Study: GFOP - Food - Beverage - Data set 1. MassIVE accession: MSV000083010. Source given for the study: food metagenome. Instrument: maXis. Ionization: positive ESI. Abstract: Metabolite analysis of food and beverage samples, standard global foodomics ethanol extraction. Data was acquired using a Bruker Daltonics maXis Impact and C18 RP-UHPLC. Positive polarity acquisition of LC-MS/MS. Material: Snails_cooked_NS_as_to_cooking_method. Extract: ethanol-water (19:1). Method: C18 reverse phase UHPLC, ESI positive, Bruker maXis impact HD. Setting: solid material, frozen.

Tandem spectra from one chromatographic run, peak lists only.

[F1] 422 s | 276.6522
Main peaks (> 15 %): m/z 104.108	112.991	118.923	125.001	131.000	136.931	149.013	154.943	162.946	180.960	184.073	190.963	198.968	210.966	216.978	228.979
Other peaks (≤ 15 %): m/z 139.032	167.086	172.953	192.957

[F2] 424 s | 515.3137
Main peaks (> 15 %): m/z 104.107	146.982	313.274	459.248	460.253
Other peaks (≤ 15 %): m/z 86.098	164.992	184.073	216.976	240.102	314.277	327.292	328.294	457.273	478.329	479.331	485.776	515.310

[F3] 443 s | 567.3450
Main peaks (> 15 %): m/z 104.107	511.279	512.282
Other peaks (≤ 15 %): m/z 86.098	146.981	184.074	365.237	365.306	501.231	530.363	567.344

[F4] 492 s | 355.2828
Main peaks (> 15 %): m/z 225.186	355.283
Other peaks (≤ 15 %): m/z 97.065	226.188	249.183	317.180	335.190

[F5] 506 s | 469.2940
Main peaks (> 15 %): m/z 343.226	469.293
Other peaks (≤ 15 %): m/z 294.317	344.232	359.250

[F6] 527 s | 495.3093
Main peaks (> 15 %): m/z 369.241	495.309
Other peaks (≤ 15 %): m/z 184.073	370.242

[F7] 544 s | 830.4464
Main peaks (> 15 %): m/z 144.064	184.074	186.076	204.087	236.238	264.268	286.070	304.077	448.121	520.512	682.562
Other peaks (≤ 15 %): m/z 126.053	138.054	185.074	205.090	207.003	250.255	254.253	328.081	405.082	449.122	466.140	502.499	521.515	610.179	776.588	827.695	828.718

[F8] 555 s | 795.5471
Main peaks (> 15 %): m/z 184.074	220.036	474.466	492.478	493.481
Other peaks (≤ 15 %): m/z 146.983	188.088	206.103	221.038	236.238	250.049	268.060	280.263	286.070	304.080	475.470	494.487	795.542

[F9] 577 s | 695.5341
Main peaks (> 15 %): m/z 554.515	555.519
Other peaks (≤ 15 %): m/z 184.073	264.269	265.254	282.279	300.290	301.293	536.504	556.523

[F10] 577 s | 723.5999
Main peaks (> 15 %): m/z 723.601
Other peaks (≤ 15 %): m/z 184.073	361.274

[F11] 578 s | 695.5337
Main peaks (> 15 %): m/z 300.291	554.515	555.519
Other peaks (≤ 15 %): m/z 142.026	184.071	264.268	265.253	282.279	283.282	301.294	536.505	556.520

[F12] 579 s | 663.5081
Main peaks (> 15 %): m/z 250.253	504.478	505.481	522.489	523.492
Other peaks (≤ 15 %): m/z 142.023	184.075	233.226	236.238	251.257	262.255	264.268	266.250	278.249	280.265	296.260	297.263	310.273	474.473	475.464	486.468	504.392	506.485	524.494	602.457	622.031	645.495	661.464
